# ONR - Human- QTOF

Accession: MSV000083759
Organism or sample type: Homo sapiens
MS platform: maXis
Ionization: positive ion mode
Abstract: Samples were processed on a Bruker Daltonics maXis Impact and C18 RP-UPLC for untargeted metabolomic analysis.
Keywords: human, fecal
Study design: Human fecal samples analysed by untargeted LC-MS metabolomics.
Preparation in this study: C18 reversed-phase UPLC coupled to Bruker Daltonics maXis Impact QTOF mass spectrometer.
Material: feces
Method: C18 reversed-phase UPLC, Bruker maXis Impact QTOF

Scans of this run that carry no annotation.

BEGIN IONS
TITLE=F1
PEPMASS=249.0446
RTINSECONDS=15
104.1067 100
129.0029 38
147.0133 21
143.0183 20
101.0070 18
131.0185 17
155.0191 15
113.0089 15
119.0199 12
173.0289 10
138.0531 10
112.0758 10
100.0750 10
161.0304 9
84.0816 9
232.1177 8
141.0027 7
149.0280 7
185.1267 7
105.1078 6
174.0313 6
142.0867 6
END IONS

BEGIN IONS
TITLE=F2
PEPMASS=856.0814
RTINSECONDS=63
235.0577 100
644.0123 30
236.0610 13
237.0608 4
645.0150 4
233.0789 3
END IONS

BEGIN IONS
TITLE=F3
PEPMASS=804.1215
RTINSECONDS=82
183.0982 100
181.0819 41
644.0128 10
184.1016 8
END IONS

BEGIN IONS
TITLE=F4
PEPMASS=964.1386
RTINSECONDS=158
644.0095 100
343.1124 20
645.0126 15
646.0012 5
END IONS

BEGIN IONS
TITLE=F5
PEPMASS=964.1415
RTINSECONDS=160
644.0113 100
343.1167 33
645.0079 15
344.1261 5
END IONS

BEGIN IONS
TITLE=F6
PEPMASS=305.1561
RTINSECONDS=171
137.0591 100
305.1565 67
138.0644 11
122.0367 10
123.0441 5
181.0638 5
153.0713 4
94.0406 3
161.0599 3
END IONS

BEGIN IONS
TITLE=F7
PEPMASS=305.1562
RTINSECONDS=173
305.1561 100
137.0597 51
138.0631 7
123.0440 4
122.0366 3
181.0597 3
94.0431 3
144.0998 3
END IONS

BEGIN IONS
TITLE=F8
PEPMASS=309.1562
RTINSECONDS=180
275.0910 100
181.0484 80
225.0735 60
129.0255 37
231.0658 34
151.0394 30
260.0678 23
276.0933 15
173.0509 15
169.0474 12
242.0564 11
182.0548 8
280.1169 8
226.0780 8
261.0714 7
307.1152 7
214.0630 7
232.0679 6
263.0714 6
220.0390 6
168.0509 5
235.0787 5
END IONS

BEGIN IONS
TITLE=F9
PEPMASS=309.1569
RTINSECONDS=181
275.0904 100
225.0755 68
181.0496 58
151.0371 34
231.0653 29
129.0251 29
173.0517 21
260.0650 11
242.0547 10
188.0450 9
276.0951 9
153.0529 7
226.0791 7
182.0493 7
275.0583 6
232.0709 5
259.0234 5
104.1065 5
280.1230 5
146.0358 5
261.0718 4
164.0435 4
END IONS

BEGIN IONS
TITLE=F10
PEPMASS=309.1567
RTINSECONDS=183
275.0907 100
225.0749 88
181.0490 80
231.0639 38
129.0250 34
151.0381 28
173.0531 22
260.0681 16
276.0946 13
242.0575 12
226.0766 11
182.0517 9
104.1057 9
232.0661 9
169.0547 7
146.0341 6
153.0524 6
168.0476 6
261.0637 5
220.0366 5
291.0597 5
97.0286 5
END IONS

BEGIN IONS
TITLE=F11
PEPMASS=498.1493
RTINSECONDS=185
185.0800 100
369.1117 19
317.0843 18
153.0533 16
471.1156 14
127.0350 10
186.0835 10
170.0540 8
283.1536 7
301.0902 7
263.0918 6
140.0675 6
215.0491 5
154.0581 5
141.0547 4
333.0443 4
197.0766 4
207.0599 4
370.1210 4
281.1312 3
486.1302 3
206.0531 3
END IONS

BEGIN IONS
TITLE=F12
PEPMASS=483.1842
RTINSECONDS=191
483.1847 100
481.1670 32
140.0681 4
153.0550 3
194.0566 3
263.0827 3
195.0608 3
167.0688 3
186.0836 3
228.0924 3
153.1273 2
317.0867 2
351.1402 2
227.0946 2
209.0793 2
181.0821 2
210.0876 2
179.0689 2
184.0703 2
221.0794 2
251.1233 2
281.0974 2
END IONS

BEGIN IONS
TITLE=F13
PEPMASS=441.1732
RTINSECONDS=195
441.1744 100
140.0679 11
204.0752 8
185.0413 5
201.0379 5
301.0702 5
259.0777 3
279.0900 3
279.1151 3
181.0454 2
205.0754 2
243.0833 2
279.0662 2
END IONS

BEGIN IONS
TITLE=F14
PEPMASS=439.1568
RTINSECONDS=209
439.1562 100
139.0387 61
137.0583 53
179.0689 13
140.0693 12
305.1011 10
307.1122 10
181.0510 9
147.0447 8
167.0697 8
287.0930 6
437.1686 6
221.0728 6
149.0594 5
331.1168 5
437.2144 5
141.0410 4
251.1229 4
105.0706 4
138.0589 4
306.1046 4
140.0418 4
END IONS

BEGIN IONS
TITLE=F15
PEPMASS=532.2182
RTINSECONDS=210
473.1438 100
474.1462 24
275.0909 14
532.2158 8
342.1097 7
265.0845 6
325.1060 5
297.1132 5
475.1494 5
231.0647 4
293.0798 3
END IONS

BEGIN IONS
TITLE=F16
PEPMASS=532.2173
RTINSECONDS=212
473.1441 100
474.1456 26
275.0899 16
297.1118 7
532.2173 6
475.1477 6
325.1038 6
265.0850 5
293.0832 5
342.1100 5
231.0661 4
140.0686 4
357.1253 4
END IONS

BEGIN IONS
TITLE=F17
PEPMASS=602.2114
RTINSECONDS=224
249.1115 100
250.1153 14
495.1549 8
397.1253 7
590.1983 7
521.1854 5
459.1338 4
167.0691 4
219.1017 4
477.1415 4
320.1004 4
251.1215 4
602.2089 3
443.1684 3
END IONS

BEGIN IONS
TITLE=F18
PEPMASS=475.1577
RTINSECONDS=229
472.2010 100
454.1892 60
473.2043 49
455.1946 26
475.1540 19
171.0911 12
151.0400 10
225.1011 8
456.1910 8
248.0629 7
426.1954 7
390.2263 7
408.2430 6
427.1961 6
445.1432 6
103.0374 4
163.0743 4
391.2284 4
203.0692 4
267.1481 4
362.2360 3
457.1866 3
END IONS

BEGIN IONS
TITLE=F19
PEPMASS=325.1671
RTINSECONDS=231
136.0752 100
323.1469 51
83.0861 42
126.0920 41
237.0898 38
182.0806 37
137.0595 36
263.1603 28
165.0545 24
305.1344 20
211.0748 18
164.0726 16
219.0779 12
181.0494 11
307.1603 11
107.0861 10
189.0922 10
241.0835 10
199.0772 9
175.1181 9
191.0836 9
123.0434 9
END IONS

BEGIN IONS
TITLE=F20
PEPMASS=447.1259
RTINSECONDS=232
447.1256 100
167.0695 21
181.0481 20
220.0307 20
181.0849 11
233.0818 9
249.1118 9
161.0596 8
147.0431 8
163.0380 8
247.1331 8
288.1001 8
175.0732 8
203.0656 8
151.0380 7
123.0468 7
279.1267 7
311.0817 7
444.2716 7
191.0819 6
445.1120 6
297.1387 6
END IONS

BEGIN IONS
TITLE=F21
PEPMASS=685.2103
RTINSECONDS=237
685.2118 100
175.0362 9
176.0401 3
267.1539 3
181.0508 3
365.0864 3
309.1653 2
337.1650 2
343.1134 2
499.2048 2
295.1261 2
353.1986 2
END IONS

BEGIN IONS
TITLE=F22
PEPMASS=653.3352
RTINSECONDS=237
653.3368 100
181.0467 11
267.1584 5
369.2277 4
367.1745 3
175.0388 3
151.0397 3
519.1493 3
307.1468 3
353.2079 3
381.1902 3
407.2108 3
306.1362 3
407.1557 2
650.3447 2
137.0633 2
325.1982 2
650.2628 2
END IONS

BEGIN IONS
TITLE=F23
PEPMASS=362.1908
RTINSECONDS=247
362.1891 100
181.0494 48
245.0674 31
227.0577 29
151.0722 21
251.0777 20
197.0851 18
149.0953 18
328.1001 17
89.0591 16
END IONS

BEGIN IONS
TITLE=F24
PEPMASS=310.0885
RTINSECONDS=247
245.0695 100
227.0569 82
209.0499 65
308.1547 52
263.0804 49
275.2137 24
167.0714 21
189.0477 19
291.1558 18
153.0221 18
264.0802 13
124.9905 13
161.0647 13
151.0359 13
105.0689 12
195.0785 12
171.0335 12
123.0439 11
139.0754 11
251.1305 11
93.0711 10
END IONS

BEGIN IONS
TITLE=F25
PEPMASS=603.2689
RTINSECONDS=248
415.1636 100
263.0795 43
245.0694 39
227.0588 39
416.1669 18
181.0491 9
417.1667 7
246.0724 6
433.1755 6
264.0857 5
233.0749 3
307.1561 3
395.2043 3
228.0621 3
END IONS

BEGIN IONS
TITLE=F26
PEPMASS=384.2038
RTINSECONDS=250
384.2040 100
381.1905 16
365.1895 15
382.1867 13
181.0454 10
151.0383 10
382.2216 10
381.6949 9
149.0974 8
233.0667 7
180.1059 7
167.0661 7
207.0727 7
263.0742 6
308.1580 6
125.0566 6
365.1384 5
95.0517 5
123.0405 5
133.0864 5
139.0439 5
END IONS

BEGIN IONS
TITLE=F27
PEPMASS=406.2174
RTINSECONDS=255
406.2177 100
261.1028 69
389.1930 61
262.1050 46
391.2097 45
225.1472 44
137.0593 32
181.0484 29
390.1980 26
223.0959 26
167.0703 25
191.0658 22
239.0874 22
165.0884 20
232.0568 19
125.0600 18
343.0926 18
259.0929 17
254.0171 16
162.0977 16
207.1000 16
389.1565 16
END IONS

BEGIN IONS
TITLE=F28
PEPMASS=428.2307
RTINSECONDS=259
232.0696 100
181.0479 27
428.2305 19
425.2137 14
426.2523 13
99.0455 12
426.2083 11
233.0748 10
141.0894 10
153.0562 9
426.2867 8
182.0496 7
217.0465 7
149.1000 7
179.1072 7
209.1471 7
165.0987 7
221.1184 7
335.2361 6
119.0861 6
153.0895 6
207.1385 6
END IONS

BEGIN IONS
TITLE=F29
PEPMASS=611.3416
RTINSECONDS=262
470.2642 100
345.1816 97
486.2598 61
608.3122 38
471.2690 35
609.3210 26
608.8176 24
346.1841 20
487.2675 17
166.0882 11
151.0390 10
181.0488 8
343.1709 7
89.0613 7
133.0854 7
137.0599 6
124.0753 6
609.2079 6
484.2421 6
344.1731 5
180.1004 5
261.1296 5
END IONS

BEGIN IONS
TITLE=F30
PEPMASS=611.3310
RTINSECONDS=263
611.3280 100
609.3218 13
608.3163 13
486.2593 12
345.1816 9
608.8137 5
470.2593 5
609.2132 5
181.0492 5
487.2602 4
303.0859 3
89.0609 3
346.1803 3
471.2637 3
166.0853 3
155.0694 2
151.0369 2
177.0575 2
95.0507 2
241.0769 2
481.2618 2
341.1501 2
END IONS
